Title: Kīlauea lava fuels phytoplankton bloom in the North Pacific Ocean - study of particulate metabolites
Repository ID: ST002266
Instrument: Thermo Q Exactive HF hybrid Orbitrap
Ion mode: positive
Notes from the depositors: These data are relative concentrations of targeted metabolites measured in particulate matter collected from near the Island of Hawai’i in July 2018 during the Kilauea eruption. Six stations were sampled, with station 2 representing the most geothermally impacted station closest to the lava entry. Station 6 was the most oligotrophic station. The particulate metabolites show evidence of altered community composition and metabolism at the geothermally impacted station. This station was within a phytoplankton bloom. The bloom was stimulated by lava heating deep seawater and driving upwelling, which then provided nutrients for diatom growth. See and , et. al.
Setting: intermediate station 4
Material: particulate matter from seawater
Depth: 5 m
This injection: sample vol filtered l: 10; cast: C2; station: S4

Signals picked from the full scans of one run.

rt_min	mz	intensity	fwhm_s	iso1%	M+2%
9.54	209.077	8.4e4	6	-	-
9.54	111.021	4.4e5	15	-	-
9.54	181.048	1.8e5	98	-	-
9.54	309.206	3.5e4	3	-	-
9.54	183.988	3.4e4	8	-	-
9.56	94.546	1.8e5	18	-	-
9.56	211.169	5.1e4	6	-	-
9.57	333.206	4.6e4	3	-	-
9.57	102.301	3.4e4	3	-	-
9.58	222.627	6.0e4	7	-	-
9.58	223.063	3.5e4	4	-	-
9.59	415.212	7.8e5	3	26	4
9.59	432.238	5.3e5	3	25	4
9.59	460.269	2.5e5	3	36	-
9.59	141.014	9.6e4	289	-	-
9.59	119.086	6.9e4	2	-	-
9.59	183.988	3.4e4	5	-	-
9.60	437.194	5.2e4	3	-	-
9.60	214.986	5.4e4	99	-	-
9.62	102.042	5.4e4	15	-	-
9.62	122.558	3.4e4	31	-	-
9.62	95.050	1.5e5	2	-	-
9.62	146.519	4.3e4	11	-	-
9.63	258.279	1.8e5	4	20	-
9.63	251.164	9.0e4	3	-	-
9.63	101.769	4.0e4	12	-	-
9.63	102.301	3.5e4	9	-	-
9.64	288.290	2.9e5	3	18	-
9.64	200.991	4.0e4	7	-	-
9.64	131.035	3.6e4	6	-	-
9.65	188.563	1.7e5	1	-	-
9.65	209.077	7.1e4	11	-	-
9.66	102.025	5.4e4	2	-	-
9.66	95.050	1.4e5	3	-	-
9.67	140.015	8.7e4	341	-	-
9.67	222.628	5.4e4	5	-	-
9.67	141.984	4.8e4	47	-	-
9.68	244.263	3.5e4	3	-	-
9.68	293.211	1.8e5	3	18	-
9.69	275.164	8.3e4	3	-	-
9.69	257.154	8.3e4	3	-	-
9.69	233.190	8.1e4	5	-	-
9.69	111.522	4.8e4	6	-	-
9.69	156.991	1.6e5	6	-	-
9.69	282.206	4.4e4	3	-	-
9.70	188.563	1.6e5	3	-	-
9.70	273.185	3.5e4	4	-	-
9.70	94.547	1.8e5	16	-	-
9.70	169.009	6.2e4	16	-	-
9.71	106.029	7.3e4	61	-	-
9.71	115.016	3.5e4	6	-	-
9.72	156.991	1.5e5	2	-	-
9.72	111.021	4.1e5	5	-	-
9.73	95.050	1.4e5	3	-	-
9.74	214.253	7.2e4	4	-	-
9.74	325.201	5.5e4	4	-	-
9.74	102.043	5.5e4	10	-	-
9.74	131.035	4.0e4	8	-	-
9.75	149.060	8.4e4	3	-	-
9.76	109.023	4.6e5	526	-	-
9.76	198.017	3.7e4	4	-	-
9.77	222.627	5.6e4	6	-	-
9.77	184.037	7.6e4	287	-	-
9.78	188.563	1.7e5	3	-	-
9.79	293.211	1.7e5	3	23	-
9.80	103.032	1.8e5	21	-	-
9.80	156.991	1.6e5	5	-	-
9.80	332.280	4.1e4	3	-	-
9.80	279.232	3.5e4	4	-	-
9.81	297.242	3.4e4	3	-	-
9.82	169.009	5.3e4	6	-	-
9.82	200.991	3.5e4	14	-	-
9.83	94.546	1.9e5	26	-	-
9.84	220.079	3.9e4	13	-	-
9.85	123.041	8.0e5	9	-	-
9.85	188.563	1.6e5	1	-	-
9.85	222.627	6.0e4	6	-	-
9.85	111.522	3.9e4	3	-	-
9.85	218.157	3.6e4	15	-	-
9.85	267.196	4.8e4	5	-	-
9.85	249.185	3.5e4	6	-	-
9.86	156.991	1.6e5	3	-	-
9.86	99.014	3.5e4	3	-	-
9.87	111.021	4.1e5	2	-	-
9.87	280.191	2.1e5	3	16	-
9.87	179.143	3.6e4	4	-	-
9.87	234.162	3.5e4	3	-	-
9.88	111.021	3.7e5	2	-	-
9.89	156.991	1.4e5	2	-	-
9.89	102.092	8.1e4	22	-	-
9.89	267.172	3.7e4	3	-	-
9.89	169.009	6.4e4	36	-	-
9.89	102.026	5.5e4	14	-	-
9.90	209.154	3.9e4	9	-	-
9.91	103.956	2.2e5	21	-	-
9.91	99.014	3.5e4	1	-	-
9.91	200.201	6.5e4	4	-	-
9.92	111.522	5.1e4	8	-	-
9.92	95.050	1.5e5	21	-	-
9.95	188.563	1.9e5	7	-	-
